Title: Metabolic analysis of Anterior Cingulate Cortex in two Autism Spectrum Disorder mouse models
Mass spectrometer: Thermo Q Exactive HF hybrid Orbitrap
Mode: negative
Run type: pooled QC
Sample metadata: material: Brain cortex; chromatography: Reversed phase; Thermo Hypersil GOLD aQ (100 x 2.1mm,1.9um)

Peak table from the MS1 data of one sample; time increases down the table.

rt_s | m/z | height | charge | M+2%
854 | 573.402 | 5.3e4 | 1 | -
854 | 561.043 | 4.3e4 | - | -
854 | 528.095 | 3.6e4 | - | -
854 | 817.446 | 3.5e4 | 1 | -
854 | 531.122 | 3.2e4 | 1 | 48
854 | 827.567 | 8.5e4 | - | -
854 | 912.510 | 7.8e4 | 1 | -
854 | 600.332 | 5.9e4 | 1 | -
854 | 635.482 | 5.7e4 | 1 | -
854 | 767.365 | 4.3e4 | - | -
854 | 505.260 | 3.8e4 | - | -
854 | 594.323 | 3.7e4 | - | -
854 | 840.483 | 3.2e4 | - | -
854 | 512.301 | 2.4e4 | - | -
854 | 827.412 | 2.1e4 | - | -
854 | 571.291 | 1.2e5 | 1 | -
854 | 857.577 | 9.2e4 | - | -
854 | 554.348 | 4.5e4 | - | -
854 | 538.115 | 2.1e4 | - | -
855 | 531.262 | 7.2e4 | - | -
855 | 624.331 | 2.9e4 | - | -
855 | 795.312 | 2.8e4 | - | -
855 | 925.480 | 2.3e4 | - | -
855 | 727.456 | 2.1e4 | - | -
855 | 517.297 | 3.3e4 | - | -
856 | 685.322 | 1.4e5 | 1 | -
856 | 523.256 | 6.7e4 | - | -
856 | 621.403 | 7.1e4 | 1 | -
856 | 745.506 | 3.8e4 | - | -
856 | 646.255 | 2.6e4 | - | -
856 | 840.672 | 2.5e4 | - | -
856 | 566.311 | 2.4e4 | - | -
856 | 695.322 | 4.2e4 | 1 | -
856 | 570.124 | 3.1e4 | - | -
856 | 570.343 | 2.7e4 | - | -
856 | 537.113 | 5.5e4 | - | -
856 | 519.105 | 4.6e4 | - | -
856 | 539.185 | 2.9e4 | - | -
857 | 674.813 | 8.9e4 | 2 | -
857 | 816.535 | 3.9e4 | - | -
857 | 914.513 | 2.9e4 | - | -
857 | 517.108 | 2.5e4 | - | -
857 | 538.059 | 2.2e4 | - | -
857 | 567.282 | 3.7e4 | - | -
857 | 928.974 | 3.1e4 | - | -
857 | 828.570 | 2.8e4 | - | -
857 | 645.345 | 2.4e4 | - | -
857 | 501.270 | 2.3e4 | - | -
857 | 950.463 | 2.3e4 | - | -
857 | 532.258 | 1.2e5 | - | -
857 | 759.335 | 3.4e4 | - | -
857 | 652.291 | 2.9e4 | - | -
857 | 814.563 | 2.7e4 | - | -
857 | 675.816 | 2.6e4 | - | -
858 | 766.543 | 1.0e5 | 1 | -
858 | 833.576 | 9.5e4 | - | -
858 | 533.256 | 8.9e4 | - | -
858 | 741.529 | 7.9e4 | - | -
858 | 880.573 | 5.7e4 | 1 | -
858 | 761.336 | 5.4e4 | 1 | -
858 | 946.442 | 4.6e4 | - | -
858 | 671.388 | 3.8e4 | - | -
858 | 807.511 | 3.1e4 | - | -
858 | 862.492 | 2.9e4 | - | -
858 | 793.440 | 2.7e4 | - | -
858 | 777.554 | 2.4e4 | - | -
858 | 895.566 | 2.2e4 | - | -
858 | 867.514 | 1.4e5 | - | -
858 | 684.317 | 9.5e4 | - | -
858 | 787.599 | 8.8e4 | - | -
858 | 826.489 | 2.6e4 | - | -
858 | 513.166 | 2.5e4 | - | -
858 | 856.574 | 1.7e5 | - | -
858 | 716.526 | 4.4e4 | - | -
858 | 609.154 | 3.3e4 | - | -
858 | 645.296 | 3.2e4 | - | -
858 | 784.404 | 3.1e4 | - | -
858 | 747.372 | 3.0e4 | - | -
858 | 600.355 | 2.8e4 | - | -
858 | 552.250 | 2.7e4 | - | -
858 | 719.463 | 2.5e4 | - | -
859 | 891.599 | 2.6e5 | 1 | -
859 | 629.232 | 2.0e5 | 1 | 15
859 | 832.573 | 1.9e5 | - | -
859 | 671.322 | 1.6e5 | 1 | -
859 | 701.293 | 1.1e5 | 1 | -
859 | 576.332 | 9.6e4 | 1 | -
859 | 945.944 | 5.5e4 | - | -
859 | 624.187 | 5.2e4 | - | -
859 | 538.280 | 4.2e4 | - | -
859 | 506.245 | 3.2e4 | - | -
859 | 578.251 | 2.9e4 | - | -
859 | 745.318 | 2.7e4 | - | -
859 | 698.332 | 2.4e4 | - | -
859 | 524.148 | 2.2e4 | - | -
859 | 787.536 | 7.5e4 | - | -
859 | 641.272 | 5.0e4 | - | -
859 | 928.475 | 4.8e4 | - | -
859 | 690.177 | 4.6e4 | - | -
859 | 807.557 | 4.4e4 | - | -
859 | 763.487 | 3.8e4 | - | -
859 | 819.523 | 3.5e4 | - | -
859 | 526.217 | 3.1e4 | - | -
859 | 632.239 | 2.6e4 | - | -
859 | 782.500 | 2.6e4 | - | -
859 | 543.226 | 2.5e4 | - | -
860 | 673.259 | 1.3e5 | 1 | -
860 | 561.402 | 1.1e5 | - | -
860 | 663.293 | 9.2e4 | - | -
860 | 717.285 | 7.3e4 | - | -
860 | 714.466 | 5.0e4 | - | -
860 | 678.211 | 4.3e4 | - | -
860 | 569.518 | 4.3e4 | - | -
860 | 592.259 | 4.3e4 | - | -
860 | 837.550 | 4.2e4 | - | -
860 | 533.174 | 4.1e4 | - | -
860 | 776.584 | 4.0e4 | - | -
860 | 788.602 | 3.9e4 | - | -
860 | 759.389 | 3.5e4 | - | -
860 | 751.550 | 3.4e4 | - | -
860 | 608.283 | 3.4e4 | - | -
860 | 803.449 | 3.3e4 | - | -
860 | 906.589 | 3.3e4 | - | -
860 | 946.501 | 3.2e4 | - | -
860 | 949.391 | 3.2e4 | - | -
860 | 610.237 | 3.1e4 | - | -
860 | 593.223 | 3.1e4 | - | -
860 | 828.507 | 3.1e4 | - | -
860 | 724.421 | 3.0e4 | - | -
860 | 830.595 | 2.8e4 | - | -
860 | 695.468 | 2.7e4 | - | -
861 | 653.303 | 2.5e5 | 1 | -
861 | 742.397 | 7.3e4 | - | -
861 | 688.208 | 5.5e4 | - | -
861 | 546.276 | 4.3e4 | - | -
861 | 835.590 | 4.3e4 | - | -
861 | 550.253 | 3.7e4 | - | -
861 | 739.397 | 3.7e4 | - | -
861 | 646.457 | 3.6e4 | - | -
861 | 689.465 | 3.6e4 | - | -
861 | 668.380 | 3.5e4 | - | -
861 | 564.163 | 3.2e4 | - | -
861 | 507.242 | 3.0e4 | - | -
861 | 859.589 | 3.0e4 | - | -
861 | 670.197 | 2.9e4 | - | -
861 | 912.618 | 2.6e4 | - | -
861 | 845.613 | 2.8e5 | - | -
861 | 737.516 | 8.2e4 | 1 | -
861 | 543.297 | 6.0e4 | - | -
861 | 558.282 | 4.0e4 | - | -
861 | 637.277 | 3.6e4 | - | -
861 | 701.365 | 3.3e4 | - | -
861 | 813.551 | 3.2e4 | - | -
861 | 540.232 | 2.7e4 | - | -
861 | 592.157 | 2.6e4 | - | -
861 | 849.513 | 2.6e4 | - | -
861 | 521.156 | 2.4e4 | - | -
862 | 881.467 | 9.5e4 | 1 | -
862 | 503.144 | 6.1e4 | - | -
862 | 744.272 | 6.0e4 | - | -
862 | 777.343 | 4.4e4 | - | -
862 | 873.644 | 4.2e4 | - | -
862 | 672.499 | 4.0e4 | - | -
862 | 521.044 | 3.9e4 | - | -
862 | 783.403 | 3.4e4 | - | -
862 | 566.326 | 3.4e4 | - | -
862 | 701.420 | 3.3e4 | - | -
862 | 520.157 | 3.3e4 | - | -
862 | 769.317 | 3.1e4 | - | -
863 | 826.472 | 2.5e5 | 1 | 14
863 | 892.522 | 1.8e5 | 1 | -
863 | 501.148 | 9.2e4 | - | -
863 | 776.549 | 8.0e4 | - | -
863 | 857.467 | 6.9e4 | - | -
863 | 718.394 | 6.4e4 | - | -
863 | 525.037 | 5.4e4 | - | -
863 | 695.322 | 4.9e4 | - | -
863 | 848.455 | 4.7e4 | 1 | -
863 | 501.213 | 3.9e4 | - | -
863 | 766.327 | 3.9e4 | - | -
863 | 734.300 | 3.9e4 | - | -
863 | 911.562 | 3.8e4 | - | -
863 | 901.546 | 3.5e4 | - | -
863 | 672.390 | 3.5e4 | - | -
863 | 522.153 | 3.4e4 | - | -
863 | 691.392 | 9.3e4 | 1 | -
863 | 837.490 | 9.1e4 | 1 | -
863 | 951.576 | 8.9e4 | - | -
863 | 502.146 | 7.8e4 | - | -
863 | 647.385 | 6.9e4 | - | -
863 | 669.366 | 5.7e4 | - | -
863 | 916.610 | 3.5e4 | - | -
863 | 818.504 | 1.9e5 | 1 | 20
863 | 793.468 | 1.7e5 | 1 | -
863 | 740.526 | 1.6e5 | - | -
863 | 597.306 | 1.4e5 | - | -
863 | 712.406 | 5.9e4 | - | -
863 | 881.517 | 5.6e4 | - | -
863 | 693.359 | 5.4e4 | - | -
863 | 547.152 | 3.0e4 | - | -
864 | 868.518 | 1.7e5 | 1 | -
864 | 609.349 | 1.1e5 | - | -
864 | 806.594 | 9.0e4 | - | -
864 | 538.317 | 8.8e4 | - | -
864 | 575.376 | 7.3e4 | - | -
864 | 554.290 | 4.9e4 | - | -
864 | 950.386 | 4.8e4 | - | -
864 | 620.447 | 4.1e4 | - | -
864 | 542.229 | 2.9e4 | - | -
864 | 818.467 | 1.7e5 | - | -
864 | 770.537 | 1.6e5 | 1 | -
864 | 720.520 | 1.5e5 | - | -
864 | 862.457 | 1.5e5 | 1 | -
864 | 711.338 | 1.5e5 | 1 | -
864 | 534.162 | 1.4e5 | 1 | -
864 | 1008.766 | 1.4e5 | - | -
864 | 666.343 | 9.6e4 | - | -
864 | 916.443 | 8.4e4 | - | -
864 | 951.382 | 6.9e4 | - | -
864 | 986.782 | 6.2e4 | - | -
865 | 671.320 | 2.1e5 | - | -
865 | 853.399 | 1.7e5 | - | -
865 | 833.520 | 1.6e5 | - | -
865 | 535.130 | 1.5e5 | 1 | -
865 | 533.289 | 1.2e5 | - | -
865 | 945.484 | 1.2e5 | 1 | -
865 | 872.455 | 1.1e5 | 1 | -
865 | 984.612 | 1.0e5 | - | -
865 | 794.536 | 1.0e5 | - | -
865 | 594.434 | 9.3e4 | - | -
865 | 775.615 | 9.2e4 | - | -
865 | 853.590 | 7.5e4 | - | -
865 | 629.383 | 6.5e4 | - | -
865 | 539.232 | 6.4e4 | - | -
865 | 506.246 | 4.4e4 | - | -
865 | 593.154 | 3.6e4 | - | -
866 | 640.222 | 2.1e5 | - | -
866 | 701.292 | 1.5e5 | - | -
866 | 546.260 | 1.4e5 | 1 | -
866 | 719.216 | 1.3e5 | - | -
866 | 678.212 | 1.2e5 | - | -
866 | 692.340 | 1.0e5 | - | -
866 | 821.608 | 9.0e4 | - | -
866 | 645.457 | 8.7e4 | - | -
866 | 582.239 | 8.6e4 | - | -
866 | 748.436 | 8.6e4 | - | -
866 | 534.134 | 7.9e4 | - | -
866 | 671.193 | 7.7e4 | - | -
866 | 806.450 | 6.8e4 | 1 | -
866 | 939.991 | 6.6e4 | - | -
866 | 612.235 | 5.8e4 | - | -
866 | 747.436 | 5.6e4 | - | -
866 | 594.262 | 5.6e4 | - | -
866 | 644.459 | 5.5e4 | - | -
866 | 707.190 | 5.1e4 | - | -
866 | 551.250 | 5.1e4 | - | -
866 | 992.540 | 4.7e4 | - | -
866 | 715.462 | 4.1e4 | - | -
867 | 947.387 | 2.2e5 | 1 | 33
867 | 938.484 | 1.9e5 | - | -
867 | 579.351 | 1.5e5 | - | -
867 | 874.474 | 1.5e5 | 1 | -
867 | 980.519 | 1.3e5 | - | -
867 | 671.454 | 1.2e5 | - | -
867 | 670.458 | 1.2e5 | - | -
867 | 569.033 | 1.2e5 | - | -
867 | 850.525 | 1.1e5 | - | -
867 | 524.482 | 1.1e5 | - | -
867 | 579.247 | 7.5e4 | - | -
867 | 661.164 | 6.0e4 | - | -
867 | 820.465 | 5.7e4 | - | -
867 | 503.264 | 5.3e4 | - | -
867 | 515.111 | 5.3e4 | - | -
867 | 725.424 | 4.5e4 | - | -
867 | 512.236 | 4.5e4 | - | -
867 | 601.450 | 4.1e4 | - | -
868 | 900.456 | 2.3e5 | 1 | 30
868 | 869.694 | 2.1e5 | 1 | -
868 | 509.133 | 1.7e5 | - | -
868 | 578.289 | 1.2e5 | - | -
868 | 647.330 | 1.2e5 | - | -
868 | 655.422 | 1.1e5 | - | -
868 | 508.136 | 1.1e5 | - | -
868 | 616.222 | 1.0e5 | - | -
868 | 500.490 | 9.2e4 | - | -
868 | 563.161 | 7.3e4 | - | -
868 | 669.459 | 6.2e4 | - | -
868 | 661.418 | 5.7e4 | - | -
868 | 609.155 | 5.1e4 | - | -
868 | 562.164 | 4.7e4 | - | -
868 | 829.403 | 4.7e4 | - | -
868 | 578.250 | 4.1e4 | - | -
869 | 595.289 | 2.6e5 | 1 | -
869 | 642.342 | 2.5e5 | 1 | -
869 | 793.581 | 1.6e5 | - | -
869 | 617.220 | 1.3e5 | - | -
869 | 500.079 | 1.2e5 | - | -
869 | 522.259 | 1.0e5 | - | -
869 | 513.230 | 8.8e4 | 1 | -
869 | 966.507 | 8.2e4 | - | -
869 | 844.555 | 8.2e4 | - | -
869 | 899.531 | 5.7e4 | 1 | -
869 | 563.239 | 4.8e4 | - | -
870 | 801.943 | 2.5e5 | 2 | -
870 | 708.350 | 1.7e5 | 1 | -
870 | 698.278 | 1.7e5 | 1 | -
870 | 566.326 | 1.6e5 | 1 | -
870 | 888.528 | 1.5e5 | 1 | -
870 | 598.316 | 1.2e5 | - | -
870 | 858.586 | 6.8e4 | - | -
870 | 796.522 | 6.2e4 | - | -
870 | 860.603 | 6.1e4 | - | -
870 | 507.252 | 5.6e4 | - | -
870 | 554.289 | 5.2e4 | - | -
870 | 732.411 | 3.9e4 | - | -
871 | 771.933 | 1.8e5 | 2 | -
871 | 834.585 | 9.9e4 | 1 | -
871 | 760.334 | 9.6e4 | 1 | -
871 | 667.394 | 5.7e4 | - | -
871 | 689.465 | 5.4e4 | - | -
871 | 648.331 | 4.8e4 | - | -
871 | 704.379 | 4.6e4 | - | -
871 | 688.467 | 4.5e4 | - | -
871 | 562.423 | 3.8e4 | - | -
871 | 520.269 | 1.7e5 | - | -
871 | 942.506 | 8.2e4 | 1 | -
871 | 779.310 | 6.6e4 | - | -
871 | 735.416 | 6.6e4 | - | -
871 | 604.328 | 5.1e4 | - | -
871 | 884.598 | 5.0e4 | - | -
871 | 906.536 | 4.9e4 | - | -
871 | 807.597 | 4.0e4 | - | -
871 | 914.508 | 3.8e4 | - | -
872 | 864.527 | 2.8e5 | - | -
872 | 618.343 | 2.6e5 | - | -
872 | 674.278 | 2.5e5 | 1 | -
872 | 542.326 | 2.1e5 | - | -
872 | 684.351 | 2.0e5 | - | -
872 | 578.306 | 1.6e5 | - | -
872 | 574.317 | 1.4e5 | - | -
872 | 872.641 | 8.3e4 | - | -
872 | 778.310 | 7.3e4 | - | -
872 | 510.321 | 6.9e4 | - | -
872 | 793.440 | 4.7e4 | - | -
872 | 767.544 | 4.7e4 | - | -
872 | 768.434 | 4.0e4 | - | -
872 | 788.602 | 3.8e4 | - | -
872 | 951.472 | 3.7e4 | - | -
872 | 882.532 | 1.9e5 | - | -
872 | 808.669 | 1.8e5 | 1 | -
872 | 712.406 | 1.5e5 | - | -
872 | 652.330 | 7.4e4 | - | -
872 | 772.936 | 7.3e4 | - | -
872 | 523.148 | 6.2e4 | - | -
872 | 731.357 | 6.0e4 | - | -
872 | 958.530 | 5.9e4 | - | -
872 | 580.302 | 5.1e4 | - | -
872 | 634.338 | 5.0e4 | - | -
872 | 782.449 | 4.7e4 | - | -
873 | 820.603 | 2.3e5 | - | -
873 | 820.552 | 2.2e5 | 1 | 32
873 | 687.350 | 7.5e4 | - | -
873 | 810.530 | 7.4e4 | - | -
873 | 794.448 | 7.1e4 | - | -
873 | 960.547 | 6.1e4 | 1 | -
873 | 701.421 | 4.9e4 | - | -
874 | 692.361 | 1.3e5 | - | -
874 | 693.360 | 1.1e5 | 1 | -
874 | 939.489 | 1.0e5 | - | -
874 | 919.989 | 1.0e5 | - | -
874 | 858.480 | 8.7e4 | - | -
874 | 984.766 | 7.8e4 | 1 | -
874 | 759.392 | 7.3e4 | - | -
874 | 662.368 | 6.3e4 | - | -
874 | 762.421 | 5.8e4 | - | -
874 | 672.457 | 4.9e4 | - | -
874 | 664.386 | 4.8e4 | - | -
874 | 775.358 | 4.6e4 | - | -
874 | 514.674 | 4.1e4 | - | -
874 | 855.560 | 3.7e4 | - | -
875 | 529.425 | 2.5e5 | - | -
875 | 801.631 | 2.2e5 | 1 | 35
875 | 619.423 | 1.9e5 | - | -
875 | 879.607 | 1.9e5 | 1 | -
875 | 667.414 | 1.6e5 | - | -
875 | 564.332 | 1.2e5 | - | -
875 | 597.401 | 1.1e5 | - | -
875 | 541.447 | 1.0e5 | - | -
875 | 633.440 | 9.5e4 | - | -
875 | 647.460 | 9.2e4 | - | -
875 | 887.566 | 9.0e4 | - | -
875 | 653.416 | 7.8e4 | - | -
875 | 870.624 | 7.2e4 | - | -
875 | 792.439 | 5.8e4 | - | -
875 | 804.578 | 5.3e4 | - | -
875 | 618.429 | 4.8e4 | - | -
875 | 912.617 | 4.7e4 | - | -
876 | 708.410 | 2.7e5 | - | -
876 | 694.395 | 2.5e5 | 1 | -
876 | 638.369 | 2.2e5 | 1 | -
